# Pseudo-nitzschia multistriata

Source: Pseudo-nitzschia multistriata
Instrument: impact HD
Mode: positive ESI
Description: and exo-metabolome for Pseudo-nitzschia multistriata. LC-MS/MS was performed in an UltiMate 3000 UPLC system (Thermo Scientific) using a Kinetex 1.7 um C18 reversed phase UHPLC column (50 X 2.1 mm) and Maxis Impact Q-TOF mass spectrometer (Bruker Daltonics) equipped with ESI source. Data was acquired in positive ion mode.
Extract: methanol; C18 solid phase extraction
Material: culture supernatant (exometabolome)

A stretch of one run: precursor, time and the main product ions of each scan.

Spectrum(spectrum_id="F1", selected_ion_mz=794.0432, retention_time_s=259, peaks=[(89.0156,60),(117.0526,17),(133.0503,100),(144.0432,19),(166.0592,25),(175.0672,12),(177.0835,69),(184.0448,16),(188.0762,21),(210.0900,12),(221.1136,23),(283.1550,19),(377.2034,13),(791.5618,26)])

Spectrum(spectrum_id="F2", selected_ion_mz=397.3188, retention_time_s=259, peaks=[(97.0224,4),(107.0481,4),(121.0642,4),(123.0431,6),(135.0825,4),(144.0140,3),(149.1003,4),(177.0636,4),(183.0351,4),(209.0524,3),(228.2468,4),(357.1353,11),(395.1961,3),(397.3199,100)])

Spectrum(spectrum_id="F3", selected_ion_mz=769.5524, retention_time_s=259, peaks=[(89.0156,40),(133.0500,100),(144.0433,18),(166.0597,15),(177.0827,57),(184.0442,15),(188.0753,15),(210.0903,14),(221.1147,26),(385.3539,11),(421.2303,13),(766.5867,17),(767.5886,19),(769.5526,16)])

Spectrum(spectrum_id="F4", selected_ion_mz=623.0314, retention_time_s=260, peaks=[(289.9253,5),(331.9386,9),(351.9477,10),(393.9593,20),(413.9683,13),(415.9660,12),(455.9808,18),(475.9875,17),(477.9837,33),(540.0034,95),(541.0026,10),(558.0136,36),(621.4429,7),(623.0320,100)])

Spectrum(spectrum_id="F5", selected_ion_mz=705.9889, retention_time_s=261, peaks=[(89.0156,57),(133.0505,100),(144.0443,28),(166.0602,31),(177.0836,66),(188.0758,25),(210.0921,16),(221.1148,24),(283.1580,10),(333.1739,12),(377.2040,20),(421.2318,14),(703.5317,9),(705.9905,19)])

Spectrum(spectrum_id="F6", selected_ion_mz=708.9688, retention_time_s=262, peaks=[(89.0158,7),(133.0507,10),(144.0432,5),(166.0599,4),(177.0838,9),(188.0753,4),(210.0913,2),(232.1058,3),(283.1575,4),(377.2076,3),(421.2335,3),(664.4345,3),(706.5020,3),(708.9681,100)])

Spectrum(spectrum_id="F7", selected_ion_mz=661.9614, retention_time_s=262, peaks=[(89.0158,65),(117.0527,13),(133.0505,100),(144.0432,30),(166.0595,32),(177.0829,61),(188.0757,18),(210.0920,9),(221.1150,18),(283.1567,13),(333.1735,12),(377.2013,20),(421.2334,15),(659.5047,11)])

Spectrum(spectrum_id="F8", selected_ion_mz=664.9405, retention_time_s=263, peaks=[(89.0150,5),(133.0499,9),(144.0434,5),(166.0593,7),(177.0831,7),(188.0767,2),(210.0916,2),(221.1159,3),(377.2004,3),(421.2329,2),(495.2607,3),(551.3246,3),(661.4850,2),(664.9408,100)])

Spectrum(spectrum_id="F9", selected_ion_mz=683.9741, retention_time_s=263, peaks=[(85.0564,23),(89.0150,79),(133.0503,100),(166.0611,21),(177.0843,60),(188.0776,34),(221.1144,25),(283.1627,21),(295.1337,34),(421.2316,25),(608.3962,26),(642.4308,51),(642.9331,28),(681.4981,48)])

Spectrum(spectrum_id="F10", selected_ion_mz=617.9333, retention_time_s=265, peaks=[(89.0160,52),(133.0504,100),(134.0545,12),(144.0140,12),(144.0426,21),(166.0602,30),(177.0847,44),(188.0772,12),(221.1139,17),(540.0011,20),(558.0154,12),(576.3831,19),(576.8878,12),(615.4434,45)])

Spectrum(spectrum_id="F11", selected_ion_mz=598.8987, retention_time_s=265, peaks=[(89.0159,8),(133.0506,9),(144.0425,6),(166.0603,4),(177.0833,7),(188.0748,3),(221.1138,2),(377.2055,3),(421.2320,2),(554.3676,3),(569.3137,3),(596.3492,3),(597.3060,3),(598.8987,100)])

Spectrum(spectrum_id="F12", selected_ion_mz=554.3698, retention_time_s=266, peaks=[(89.0160,5),(133.0498,5),(144.0441,2),(166.0595,2),(177.0829,3),(221.1154,2),(283.1564,1),(333.1760,1),(377.2032,2),(421.2318,1),(525.2845,1),(551.3132,1),(552.3174,1),(554.3701,100)])

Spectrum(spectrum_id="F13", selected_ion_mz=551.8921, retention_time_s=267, peaks=[(89.0154,73),(133.0504,100),(144.0446,24),(166.0600,41),(177.0834,86),(188.0766,24),(210.0912,13),(221.1174,22),(283.1574,20),(333.1750,19),(377.2030,41),(421.2312,22),(481.2603,11),(525.2808,20)])

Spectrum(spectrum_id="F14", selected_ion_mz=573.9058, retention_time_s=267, peaks=[(89.0162,21),(107.0466,11),(133.0506,68),(144.0423,16),(177.0840,26),(195.0778,7),(221.1126,13),(283.1545,10),(299.1006,9),(435.2253,12),(463.2401,8),(532.3566,14),(571.3561,15),(571.4204,100)])

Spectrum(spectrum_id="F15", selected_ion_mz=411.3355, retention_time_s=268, peaks=[(109.0613,2),(150.0336,1),(151.0429,11),(152.0480,2),(189.0638,3),(191.0787,3),(203.0806,2),(206.1053,1),(298.2000,4),(369.1378,1),(371.1526,5),(372.1537,1),(409.3190,1),(411.3360,100)])

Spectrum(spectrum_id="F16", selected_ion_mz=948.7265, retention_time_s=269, peaks=[(85.0569,10),(89.0157,57),(117.0525,12),(133.0502,100),(169.1655,7),(175.0674,12),(177.0828,60),(221.1140,15),(297.2996,9),(341.3298,15),(385.3568,11),(931.7042,15),(932.7020,7),(948.7264,56)])

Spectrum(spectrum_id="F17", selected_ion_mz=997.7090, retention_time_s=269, peaks=[(89.0159,6),(129.0558,2),(134.0531,2),(177.0824,3),(909.6523,6),(910.6574,4),(911.6454,2),(994.7643,3),(995.7297,2),(997.7112,100)])

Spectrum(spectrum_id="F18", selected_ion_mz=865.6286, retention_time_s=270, peaks=[(89.0157,1),(133.0511,1),(177.0831,1),(862.6790,1),(865.6282,100)])

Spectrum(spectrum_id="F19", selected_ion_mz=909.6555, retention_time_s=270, peaks=[(89.0157,1),(117.0561,1),(133.0508,3),(155.0374,1),(177.0836,2),(298.3031,1),(427.2357,1),(821.6041,1),(889.6794,1),(905.6924,1),(906.7045,1),(907.5533,1),(907.6389,1),(909.6559,100)])

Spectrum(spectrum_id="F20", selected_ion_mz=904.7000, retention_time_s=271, peaks=[(85.0564,13),(89.0161,40),(113.0931,9),(117.0520,10),(133.0507,100),(155.1487,10),(161.0887,9),(175.0669,8),(177.0829,49),(178.0856,14),(221.1148,8),(385.3567,12),(821.6030,20),(904.7052,31)])

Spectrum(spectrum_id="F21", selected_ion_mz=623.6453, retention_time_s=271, peaks=[(477.9838,5),(540.0029,14),(558.0150,4),(622.0289,100)])

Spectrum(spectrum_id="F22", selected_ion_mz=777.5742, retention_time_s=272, peaks=[(89.0160,1),(133.0505,1),(777.5740,100)])

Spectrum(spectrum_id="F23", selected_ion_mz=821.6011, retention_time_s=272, peaks=[(89.0156,1),(133.0515,2),(184.0486,1),(733.5508,1),(734.5548,1),(821.6003,100)])

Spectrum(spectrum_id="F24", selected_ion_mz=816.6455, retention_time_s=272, peaks=[(85.0568,9),(86.9985,12),(89.0157,55),(117.0528,16),(133.0508,100),(134.0544,15),(177.0830,50),(221.1164,19),(341.3309,14),(385.3568,15),(733.5530,13),(799.6212,13),(800.6355,10),(816.6458,44)])

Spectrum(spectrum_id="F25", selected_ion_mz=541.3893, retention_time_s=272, peaks=[(109.0253,22),(110.0325,10),(127.0385,8),(141.0566,29),(159.0169,9),(187.0149,24),(201.1412,16),(373.2296,59),(374.2336,14),(387.2463,100),(388.2498,25),(389.2473,8),(405.2584,24),(406.2619,8)])

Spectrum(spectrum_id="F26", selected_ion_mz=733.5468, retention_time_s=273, peaks=[(133.0511,1),(733.5464,100)])

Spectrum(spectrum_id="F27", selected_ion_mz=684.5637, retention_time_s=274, peaks=[(85.0564,8),(89.0155,51),(113.0938,5),(133.0506,100),(134.0543,5),(177.0836,50),(221.1157,8),(341.3294,9),(357.1362,13),(385.3568,7),(415.2462,9),(667.5383,17),(668.5403,8),(684.5636,15)])

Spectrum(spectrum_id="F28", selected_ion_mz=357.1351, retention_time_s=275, peaks=[(87.9780,4),(94.0240,3),(97.0236,3),(97.0587,2),(99.0024,3),(109.0635,2),(121.0246,2),(133.0672,2),(137.0646,3),(169.0574,3),(187.1177,3),(228.9686,4),(355.2703,5),(357.1357,100)])

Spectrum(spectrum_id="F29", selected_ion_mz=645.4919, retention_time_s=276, peaks=[(121.0638,4),(149.0627,10),(177.0620,6),(209.0927,9),(210.0966,4),(227.1048,4),(473.2876,6),(474.2910,14),(475.2870,6),(487.3059,5),(488.3073,14),(489.3070,7),(506.3163,4),(645.4924,100)])

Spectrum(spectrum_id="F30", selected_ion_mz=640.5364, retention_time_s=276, peaks=[(149.0628,41),(177.0620,38),(181.0938,19),(201.1416,19),(209.0930,43),(227.1060,19),(241.0850,19),(441.2592,21),(459.3075,30),(473.2884,88),(474.2922,20),(487.3044,100),(488.3070,24),(505.3160,30)])

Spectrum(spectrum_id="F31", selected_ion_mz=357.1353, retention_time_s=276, peaks=[(87.9779,3),(93.0289,2),(111.0399,2),(137.0598,2),(161.1021,2),(165.0968,2),(189.1006,2),(215.0584,3),(223.0722,2),(257.1331,2),(354.3605,5),(355.2706,4),(355.3645,3),(357.1356,100)])

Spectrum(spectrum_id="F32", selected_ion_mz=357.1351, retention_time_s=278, peaks=[(88.0317,3),(95.0428,3),(102.0489,4),(103.0337,4),(111.0062,2),(159.0830,5),(284.2781,31),(285.2826,15),(286.2855,3),(354.3612,68),(355.2038,2),(355.2688,3),(355.3611,45),(357.1349,100)])

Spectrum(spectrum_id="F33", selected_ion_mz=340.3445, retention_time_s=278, peaks=[(83.0406,6),(97.0571,4),(100.0333,5),(109.0625,5),(125.0602,5),(142.0915,5),(163.1175,4),(165.0578,4),(172.1416,5),(256.2390,4),(284.2778,67),(285.2784,11),(338.3288,100),(340.3445,90)])

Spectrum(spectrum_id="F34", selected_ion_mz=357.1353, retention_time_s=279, peaks=[(87.9795,3),(93.0270,3),(116.0697,2),(121.0262,2),(123.0046,2),(123.0443,6),(139.0433,2),(169.0561,3),(284.2763,15),(285.2849,10),(354.3602,24),(354.4026,2),(355.3657,15),(357.1356,100)])

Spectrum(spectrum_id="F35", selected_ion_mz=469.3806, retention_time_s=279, peaks=[(109.0629,1),(121.0621,1),(124.0493,2),(135.0803,1),(145.0680,1),(177.1383,1),(228.2447,1),(237.0930,2),(279.8777,1),(308.1865,4),(309.1892,10),(310.1885,2),(467.3748,1),(469.3801,100)])

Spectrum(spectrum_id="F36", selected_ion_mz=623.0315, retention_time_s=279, peaks=[(289.9241,5),(331.9404,10),(351.9474,6),(353.9435,5),(393.9603,16),(413.9661,9),(415.9634,11),(455.9797,14),(475.9876,19),(477.9830,29),(540.0029,90),(541.0052,9),(558.0132,33),(623.0320,100)])

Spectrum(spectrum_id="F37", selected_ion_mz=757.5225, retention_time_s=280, peaks=[(117.0524,7),(175.1042,6),(184.0459,4),(186.0954,3),(233.1529,4),(389.2433,6),(447.2829,8),(505.3281,7),(563.3746,5),(621.4193,5),(679.4600,4),(737.5179,3),(755.5397,4),(757.5231,100)])

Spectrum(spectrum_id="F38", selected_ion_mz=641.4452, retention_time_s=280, peaks=[(121.0640,20),(149.0635,32),(177.0613,32),(181.0937,20),(201.1404,24),(209.0915,30),(441.2599,59),(442.2639,17),(459.3090,21),(473.2878,100),(474.2914,30),(487.3035,54),(488.3068,19),(505.3165,25)])

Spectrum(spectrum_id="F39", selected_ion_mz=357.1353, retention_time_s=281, peaks=[(109.0248,3),(111.0034,3),(113.0213,4),(123.0428,7),(135.0808,4),(137.0587,3),(142.9045,36),(275.1824,3),(316.9154,3),(354.3574,6),(355.1398,38),(355.2694,5),(355.3610,3),(357.1349,100)])

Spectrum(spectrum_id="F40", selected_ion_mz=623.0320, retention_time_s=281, peaks=[(331.9412,11),(351.9481,7),(393.9618,19),(413.9664,10),(415.9649,11),(455.9800,17),(457.9778,5),(475.9875,18),(477.9834,29),(478.9850,5),(540.0028,81),(541.0059,12),(558.0140,28),(623.0311,100)])

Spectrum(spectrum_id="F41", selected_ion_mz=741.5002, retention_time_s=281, peaks=[(217.0976,23),(249.1275,26),(277.1252,35),(309.1542,27),(495.3086,33),(527.3345,32),(541.3165,52),(542.3188,19),(559.3657,26),(573.3445,100),(574.3465,38),(587.3608,67),(588.3618,19),(605.3727,43)])

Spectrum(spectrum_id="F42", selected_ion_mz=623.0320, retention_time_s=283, peaks=[(289.9269,5),(331.9402,9),(351.9481,6),(393.9604,17),(413.9686,13),(415.9645,11),(455.9817,15),(457.9767,5),(475.9878,17),(477.9844,33),(540.0027,83),(541.0035,10),(558.0132,26),(623.0318,100)])

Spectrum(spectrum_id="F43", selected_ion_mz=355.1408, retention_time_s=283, peaks=[(87.9763,5),(93.0269,3),(95.0434,4),(105.0288,3),(123.0437,12),(142.9043,100),(160.9166,10),(167.1122,3),(179.0789,3),(275.1774,11),(293.1873,3),(352.3443,4),(355.1402,98)])

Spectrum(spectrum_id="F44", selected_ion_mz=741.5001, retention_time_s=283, peaks=[(217.0999,18),(277.1253,27),(309.1556,26),(355.1605,17),(495.3124,22),(513.3205,15),(527.3367,25),(541.3171,68),(542.3183,23),(573.3441,100),(574.3468,35),(587.3589,55),(588.3601,15),(605.3720,31)])

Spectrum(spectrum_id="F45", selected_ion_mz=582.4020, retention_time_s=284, peaks=[(83.0405,4),(123.0419,5),(124.0504,5),(149.1010,4),(175.0787,5),(355.1417,7),(413.2655,5),(475.9925,4),(558.0197,18),(563.3873,4),(579.2946,6),(579.3718,7),(580.4394,5),(582.4017,100)])

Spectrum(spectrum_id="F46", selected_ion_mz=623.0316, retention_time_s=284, peaks=[(289.9255,5),(331.9400,8),(351.9474,6),(393.9612,17),(413.9679,12),(415.9620,9),(455.9806,14),(457.9779,5),(475.9880,21),(477.9830,33),(540.0028,88),(541.0027,10),(558.0131,28),(623.0319,100)])

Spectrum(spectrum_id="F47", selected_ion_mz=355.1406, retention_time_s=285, peaks=[(83.0081,3),(87.9741,3),(95.0422,2),(99.0005,4),(109.0637,3),(123.0433,8),(137.0971,2),(142.9050,77),(163.1158,3),(275.1782,5),(298.2946,3),(352.3427,4),(353.3496,6),(355.1404,100)])

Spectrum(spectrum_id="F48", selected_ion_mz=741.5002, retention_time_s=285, peaks=[(217.0995,20),(277.1252,24),(309.1531,20),(355.1588,14),(387.1930,18),(495.3113,27),(527.3392,15),(541.3156,92),(542.3217,32),(573.3452,100),(574.3434,32),(575.3428,19),(587.3597,40),(605.3729,26)])

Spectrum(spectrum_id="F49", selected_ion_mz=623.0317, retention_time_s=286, peaks=[(289.9260,5),(331.9413,10),(351.9490,7),(393.9608,20),(413.9680,10),(415.9645,12),(455.9805,15),(457.9788,5),(475.9877,20),(477.9844,33),(540.0041,89),(541.0059,10),(558.0151,31),(623.0319,100)])

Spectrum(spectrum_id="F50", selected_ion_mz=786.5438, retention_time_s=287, peaks=[(122.0589,5),(124.0502,9),(175.1049,6),(184.0447,7),(186.0963,6),(389.2413,7),(447.2872,5),(505.3308,6),(563.3735,8),(607.3911,6),(621.4157,7),(663.4587,4),(679.4648,4),(786.5453,100)])

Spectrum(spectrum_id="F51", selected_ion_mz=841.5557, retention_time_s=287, peaks=[(285.1327,12),(345.1595,15),(595.3645,20),(613.3766,34),(627.3896,12),(641.3721,81),(642.3834,25),(673.3992,100),(674.4031,45),(675.4004,13),(687.4146,27),(688.4236,13),(705.4265,49),(706.4305,24)])

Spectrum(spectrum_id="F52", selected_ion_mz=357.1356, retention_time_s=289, peaks=[(87.9774,9),(97.0218,5),(111.0028,4),(123.0452,4),(135.0471,2),(142.9046,16),(163.1167,2),(186.1566,4),(275.1747,2),(354.3624,3),(355.1407,27),(355.2663,3),(355.3637,6),(357.1354,100)])

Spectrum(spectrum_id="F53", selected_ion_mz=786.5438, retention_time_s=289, peaks=[(117.0518,5),(122.0589,7),(124.0504,9),(157.0752,4),(175.1043,5),(184.0454,14),(389.2403,6),(447.2874,8),(505.3326,9),(563.3763,8),(621.4197,6),(663.4566,5),(679.4642,7),(786.5458,100)])

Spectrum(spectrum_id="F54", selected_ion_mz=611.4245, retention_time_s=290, peaks=[(99.0389,1),(115.0732,3),(117.0515,1),(123.0449,1),(173.1243,5),(174.1261,1),(357.1333,1),(445.3095,1),(503.3503,1),(543.3832,1),(609.2903,1),(609.3338,2),(609.4272,1),(611.4242,100)])

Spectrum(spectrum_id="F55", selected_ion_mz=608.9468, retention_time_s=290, peaks=[(115.0347,10),(115.0729,48),(117.0523,29),(124.0492,10),(166.0669,10),(173.1249,100),(174.1253,9),(231.1743,16),(233.1532,9),(369.2516,10),(371.2319,12),(429.2731,10),(487.3244,11),(503.3499,9)])

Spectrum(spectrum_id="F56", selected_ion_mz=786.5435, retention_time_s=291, peaks=[(117.0524,9),(122.0588,27),(124.0494,14),(184.0455,37),(389.2426,13),(447.2879,9),(505.3272,9),(551.3252,11),(563.3694,9),(607.3901,7),(663.4513,8),(664.4568,8),(737.5038,7),(786.5457,100)])

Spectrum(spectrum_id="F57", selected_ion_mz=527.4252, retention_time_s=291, peaks=[(95.0435,8),(109.0596,7),(119.0479,8),(121.0619,7),(123.0427,11),(238.2300,15),(250.2326,33),(251.2372,8),(357.1351,10),(525.2829,19),(525.4128,19),(525.4518,9),(525.5082,12),(527.4272,100)])

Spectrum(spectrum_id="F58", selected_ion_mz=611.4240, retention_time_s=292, peaks=[(115.0737,2),(123.0423,1),(173.1237,6),(357.1333,2),(383.1295,1),(439.1968,8),(440.2007,2),(495.2615,6),(496.2598,2),(551.3281,3),(552.3297,2),(573.3043,2),(609.3299,6),(611.4237,100)])

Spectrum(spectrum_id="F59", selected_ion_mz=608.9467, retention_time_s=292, peaks=[(115.0734,23),(173.1239,54),(231.1732,14),(357.1379,12),(369.2517,9),(383.1360,11),(439.1988,100),(440.1979,15),(495.2618,73),(496.2631,20),(521.3570,9),(551.3271,36),(552.3253,13),(607.3813,9)])

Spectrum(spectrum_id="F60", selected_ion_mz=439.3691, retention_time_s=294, peaks=[(98.9413,2),(109.0595,2),(123.0063,1),(135.0849,2),(149.0601,2),(191.0436,2),(195.0724,2),(200.2105,2),(357.1348,16),(358.1324,2),(398.1706,2),(437.1925,2),(437.2337,6),(439.3684,100)])
